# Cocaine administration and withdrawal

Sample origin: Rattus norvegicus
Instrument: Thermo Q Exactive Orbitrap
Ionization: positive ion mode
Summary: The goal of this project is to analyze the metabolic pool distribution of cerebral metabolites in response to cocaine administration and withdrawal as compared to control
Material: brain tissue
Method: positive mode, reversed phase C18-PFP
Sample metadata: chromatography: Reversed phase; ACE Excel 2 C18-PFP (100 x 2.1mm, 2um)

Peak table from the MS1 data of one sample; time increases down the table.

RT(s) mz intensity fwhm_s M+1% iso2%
150 179.2 5.0e4 2 - -
151 983.4 4.7e4 3 - -
151 143.2 3.6e4 12 - -
151 301.0 4.4e4 3 - -
151 797.3 3.8e4 3 - -
151 402.3 2.8e4 5 - -
151 598.3 9.3e4 4 - -
151 449.3 7.3e4 2 - -
151 558.8 6.5e4 2 - -
151 192.2 6.3e4 2 - -
151 249.2 6.1e4 3 - -
151 366.8 5.5e4 3 - -
151 443.6 4.9e4 4 - -
151 452.9 4.1e4 2 - -
151 436.9 3.6e4 3 - -
151 284.1 3.2e4 4 - -
151 537.0 3.2e4 4 - -
151 639.1 3.0e4 2 - -
151 272.2 2.8e4 2 - -
152 365.2 1.2e5 2 - -
152 364.4 9.0e4 2 - -
152 355.9 8.1e4 2 - -
152 558.0 7.9e4 3 - -
152 356.8 7.6e4 3 - -
152 300.0 7.6e4 3 - -
152 151.2 7.0e4 11 - -
152 445.9 6.9e4 3 - -
152 258.0 6.8e4 3 - -
152 439.9 6.3e4 3 - -
152 362.3 6.3e4 2 - -
152 597.9 6.2e4 4 - -
152 552.6 5.6e4 4 38 26
152 450.9 5.6e4 3 - -
152 366.0 5.6e4 2 - -
152 439.0 4.8e4 3 - -
152 348.2 4.4e4 2 - -
152 286.0 4.3e4 3 - -
152 581.0 4.3e4 3 - -
152 580.0 4.2e4 4 - -
152 593.2 4.2e4 5 - -
152 553.2 3.9e4 4 - -
152 349.3 3.8e4 3 - -
152 381.2 3.7e4 4 - -
152 579.0 3.3e4 3 - -
152 517.1 3.2e4 2 47 -
152 485.7 3.1e4 4 - -
152 414.1 3.0e4 4 - -
152 259.1 2.9e4 3 - -
152 539.1 2.8e4 3 - -
152 82.9 2.7e4 4 - -
152 584.9 9.4e4 2 32 -
152 444.8 6.2e4 4 - -
152 584.0 5.6e4 4 - -
152 374.0 5.2e4 3 - -
152 648.2 5.0e4 3 - -
152 582.0 4.6e4 2 - -
152 586.8 4.6e4 2 - -
152 389.0 4.5e4 4 - -
152 582.9 4.3e4 3 - -
152 564.9 4.3e4 4 36 -
152 536.2 4.2e4 4 - -
152 736.2 4.0e4 2 - -
152 299.1 3.7e4 4 - -
152 348.8 2.9e4 4 - -
152 527.9 2.8e4 4 - -
153 572.8 1.0e5 2 - -
153 418.2 6.5e4 4 27 21
153 406.2 4.2e4 2 - -
153 561.0 4.0e4 2 - -
153 564.0 3.3e4 2 - -
153 727.0 3.0e4 3 - -
153 599.5 2.9e4 3 - -
153 274.0 1.1e5 3 18 -
153 589.9 1.0e5 2 - -
153 591.0 9.2e4 2 - -
153 577.0 8.6e4 3 - -
153 601.5 7.0e4 2 - -
153 390.1 6.8e4 4 - -
153 597.1 5.9e4 3 - -
153 588.8 5.1e4 2 - -
153 596.2 4.7e4 3 - -
153 697.3 3.6e4 3 - -
153 456.9 3.1e4 3 - -
154 367.1 6.3e4 2 - -
154 110.2 6.1e4 3 - -
154 622.8 4.9e4 2 34 -
154 456.5 3.6e4 5 - -
154 614.7 3.6e4 2 - -
154 318.8 3.3e4 3 - -
154 609.0 3.1e4 2 - -
154 423.2 2.8e4 3 - -
154 315.9 8.8e4 3 22 -
154 384.4 7.7e4 3 - -
154 453.4 6.6e4 2 - -
154 217.1 5.3e4 4 - -
154 401.0 4.8e4 5 - -
154 245.0 3.9e4 3 - -
154 452.3 3.5e4 2 - -
154 611.1 3.4e4 3 - -
154 604.8 3.0e4 2 - -
